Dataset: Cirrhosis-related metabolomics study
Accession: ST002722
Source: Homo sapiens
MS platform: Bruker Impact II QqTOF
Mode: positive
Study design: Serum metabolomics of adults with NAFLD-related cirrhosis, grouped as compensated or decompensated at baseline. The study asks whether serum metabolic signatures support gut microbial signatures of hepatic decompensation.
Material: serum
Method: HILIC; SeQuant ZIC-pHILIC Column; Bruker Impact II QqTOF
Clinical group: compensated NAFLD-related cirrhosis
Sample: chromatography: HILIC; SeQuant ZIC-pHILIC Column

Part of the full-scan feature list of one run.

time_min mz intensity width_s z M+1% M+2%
4.31 847.789 1.5e3 42 - - -
4.31 821.770 1.4e3 36 - - -
4.31 850.794 1.4e3 45 - - -
4.31 768.142 1.4e3 65 - - -
4.31 789.749 1.4e3 48 - - -
4.31 751.724 1.4e3 45 - - -
4.31 733.845 1.3e3 68 - - -
4.31 847.388 1.3e3 21 - - -
4.31 871.000 1.3e3 18 - - -
4.31 726.341 1.2e3 33 - - -
4.31 868.207 1.2e3 24 - - -
4.31 862.399 1.2e3 45 - - -
4.31 713.692 1.2e3 24 - - -
4.31 775.138 1.2e3 48 - - -
4.31 769.535 1.1e3 33 - - -
4.31 859.797 1.1e3 24 - - -
4.31 880.008 1.1e3 30 - - -
4.31 799.550 1.1e3 15 - - -
4.31 938.647 9.8e2 15 - - -
4.36 402.234 1.4e3 21 - - -
4.36 743.118 1.3e3 24 - - -
4.36 865.002 1.2e3 30 - - -
4.36 862.201 1.2e3 24 - - -
4.42 1001.694 1.4e3 15 - - -
4.42 572.371 1.1e3 21 - - -
4.47 358.208 1.6e3 24 - - -
4.47 496.507 1.4e3 32 - - -
4.52 554.394 1.4e3 35 - - -
4.52 478.329 7.8e2 12 - - -
4.56 518.323 1.2e3 38 - - -
4.56 955.580 8.4e2 18 - - -
4.61 267.144 2.0e3 24 - - -
4.61 956.607 9.8e2 20 - - -
4.61 935.631 6.8e2 15 - - -
4.66 978.664 2.2e3 32 - - -
4.66 483.364 2.2e3 47 - - -
4.66 694.822 8.7e2 23 - - -
4.66 694.981 6.3e2 26 - - -
4.71 314.182 1.7e3 20 - - -
4.71 690.479 8.6e2 15 - - -
4.71 947.565 6.9e2 15 - - -
4.71 959.614 6.5e2 26 - - -
4.76 452.231 1.5e3 23 - - -
4.76 734.179 8.6e2 23 - - -
4.76 297.155 8.3e2 17 - - -
4.76 394.243 7.1e2 17 - - -
4.76 677.644 5.3e2 23 - - -
4.81 220.118 2.2e3 23 - - -
4.81 193.106 1.6e3 17 - - -
4.81 730.506 8.1e2 23 - - -
4.81 746.510 7.1e2 17 - - -
4.85 665.466 1.0e3 32 - - -
4.85 246.207 8.6e2 26 - - -
4.85 783.943 7.7e2 23 - - -
4.85 116.071 7.5e2 26 - - -
4.85 935.615 7.1e2 17 - - -
4.85 758.033 7.0e2 23 - - -
4.85 609.400 6.1e2 29 - - -
4.85 982.612 5.9e2 12 - - -
4.90 932.597 2.4e3 56 1 60 -
4.90 125.096 1.2e3 29 - - -
4.90 797.227 8.5e2 17 - - -
4.90 739.517 8.0e2 23 - - -
4.90 136.039 6.6e2 17 - - -
4.95 476.278 1.2e3 38 - - -
4.95 958.612 1.2e3 59 - - -
4.95 709.165 1.1e3 29 - - -
4.95 777.144 1.0e3 15 - - -
4.95 453.282 6.7e2 29 - - -
5.00 454.293 1.6e3 56 - - -
5.00 954.584 1.4e3 44 1 55 -
5.00 151.096 9.3e2 32 - - -
5.00 714.000 9.3e2 41 - - -
5.00 547.304 9.0e2 12 - - -
5.00 726.841 8.9e2 15 - - -
5.05 100.076 1.6e3 17 - - -
5.05 160.097 1.4e3 17 - - -
5.05 867.805 7.5e2 15 - - -
5.05 787.545 7.4e2 29 - - -
5.10 270.156 1.7e3 15 - - -
5.10 417.242 1.4e3 41 - - -
5.10 758.365 1.1e3 44 - - -
5.10 784.545 9.7e2 20 - - -
5.10 723.510 8.9e2 41 - - -
5.10 765.366 8.8e2 44 - - -
5.15 601.336 1.8e3 47 - - -
5.15 709.829 1.2e3 24 - - -
5.15 583.323 1.1e3 15 - - -
5.15 745.698 1.1e3 35 - - -
5.15 862.796 1.0e3 24 - - -
5.15 725.506 9.6e2 29 - - -
5.20 680.478 1.4e3 53 - - -
5.20 689.981 1.3e3 44 - - -
5.20 677.476 8.7e2 44 - - -
5.25 191.128 2.4e3 27 - - -
5.25 137.096 1.7e3 21 - - -
5.25 794.957 1.2e3 35 - - -
5.25 728.677 1.1e3 44 - - -
5.25 871.406 1.1e3 15 - - -
5.25 742.516 1.1e3 67 - - -
